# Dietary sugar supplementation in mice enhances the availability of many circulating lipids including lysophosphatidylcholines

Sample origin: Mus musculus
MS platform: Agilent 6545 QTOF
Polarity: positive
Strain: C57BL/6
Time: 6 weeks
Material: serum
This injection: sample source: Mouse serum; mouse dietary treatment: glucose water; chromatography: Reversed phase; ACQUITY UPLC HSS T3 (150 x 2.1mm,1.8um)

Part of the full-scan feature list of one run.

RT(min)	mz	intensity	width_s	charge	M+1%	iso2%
25.14	925.9	3.2e2	4	-	-	-
25.14	849.5	3.2e2	3	-	-	-
25.15	670.7	9.9e2	6	1	64	-
25.15	1195.1	5.1e2	4	1	101	-
25.17	371.3	5.7e2	7	-	-	-
25.17	792.6	4.3e2	77	-	-	-
25.17	864.5	3.6e2	30	-	-	-
25.17	744.5	3.1e2	4	-	-	-
25.20	429.4	6.0e2	23	-	-	-
25.21	820.5	3.4e2	8	-	-	-
25.22	628.4	3.2e2	3	-	-	-
25.24	239.2	6.3e2	12	-	-	-
25.26	672.4	4.3e2	67	-	-	-
25.27	788.5	3.1e2	6	-	-	-
25.29	515.4	1.2e3	12	-	-	-
25.30	678.5	3.6e2	11	-	-	-
25.32	974.9	3.4e2	3	-	-	-
25.32	1045.0	3.1e2	2	-	-	-
25.36	1263.2	5.9e2	6	1	106	-
25.36	948.9	4.6e2	4	-	-	-
25.36	836.6	3.7e2	19	-	-	-
25.41	239.2	5.0e2	9	-	-	-
25.41	526.4	3.3e2	15	-	-	-
25.42	529.4	7.8e2	4	-	-	-
25.42	864.5	3.1e2	8	-	-	-
25.45	473.4	4.1e2	29	-	-	-
25.47	239.2	5.0e2	7	-	-	-
25.50	529.4	6.2e2	4	-	-	-
25.51	908.6	3.5e2	15	-	-	-
25.55	836.6	4.3e2	7	-	-	-
25.56	239.2	5.4e2	3	-	-	-
25.56	482.4	4.7e2	56	-	-	-
25.56	283.3	1.1e3	6	-	-	-
25.58	952.6	3.0e2	14	-	-	-
25.60	488.4	4.6e2	32	-	-	-
25.61	515.4	1.4e3	18	-	-	-
25.61	239.2	4.4e2	3	-	-	-
25.67	473.4	3.9e2	5	-	-	-
25.69	239.2	4.1e2	6	-	-	-
25.70	283.3	1.4e3	7	-	-	-
25.74	908.6	3.2e2	13	-	-	-
25.75	864.5	3.7e2	17	-	-	-
25.75	438.4	3.3e2	5	-	-	-
25.77	239.2	6.0e2	2	-	-	-
25.79	836.6	3.1e2	4	-	-	-
25.85	257.2	3.4e2	6	-	-	-
25.86	473.4	4.4e2	9	-	-	-
25.88	515.4	1.4e3	15	-	-	-
25.89	744.5	3.4e2	11	-	-	-
25.90	488.4	4.1e2	17	-	-	-
25.92	515.4	1.5e3	7	-	-	-
25.93	700.4	3.1e2	7	-	-	-
26.00	529.4	6.9e2	39	-	-	-
26.00	820.5	3.7e2	6	-	-	-
26.05	893.5	3.0e2	4	-	-	-
26.07	744.5	3.6e2	4	-	-	-
26.07	776.5	3.5e2	5	-	-	-
26.11	283.3	9.9e2	14	-	-	-
26.12	488.4	4.5e2	7	-	-	-
26.19	788.5	3.1e2	3	-	-	-
26.19	478.4	4.1e2	14	-	-	-
26.20	792.6	4.5e2	20	-	-	-
26.23	283.3	1.0e3	13	-	-	-
26.24	515.4	1.5e3	4	-	-	-
26.25	530.4	3.1e2	4	-	-	-
26.29	526.4	3.1e2	10	-	-	-
26.29	656.4	3.6e2	3	-	-	-
26.30	515.4	1.4e3	3	-	-	-
26.30	672.4	4.3e2	13	-	-	-
26.37	482.4	3.3e2	20	-	-	-
26.38	478.4	4.1e2	32	-	-	-
26.42	515.4	1.4e3	10	-	-	-
26.46	369.4	1.7e3	7	1	38	-
26.46	936.6	3.6e2	9	-	-	-
26.51	283.3	9.1e2	4	-	-	-
26.53	239.2	5.5e2	42	-	-	-
26.54	672.4	4.1e2	15	-	-	-
26.58	515.4	1.3e3	6	-	-	-
26.58	526.4	4.2e2	12	-	-	-
26.58	678.5	3.1e2	8	-	-	-
26.61	482.4	3.4e2	11	-	-	-
26.63	515.4	1.3e3	3	-	-	-
26.63	908.6	3.6e2	6	-	-	-
26.63	836.6	3.5e2	9	-	-	-
26.67	283.3	1.0e3	10	-	-	-
26.68	672.4	3.9e2	16	-	-	-
26.72	744.5	3.3e2	15	-	-	-
26.73	283.3	1.0e3	7	-	-	-
26.73	980.6	3.5e2	6	-	-	-
26.76	515.4	1.3e3	7	-	-	-
26.80	864.5	3.0e2	3	-	-	-
26.83	239.2	5.4e2	14	-	-	-
26.84	283.3	8.1e2	3	-	-	-
26.90	908.6	3.4e2	8	-	-	-
26.95	283.3	1.1e3	7	-	-	-
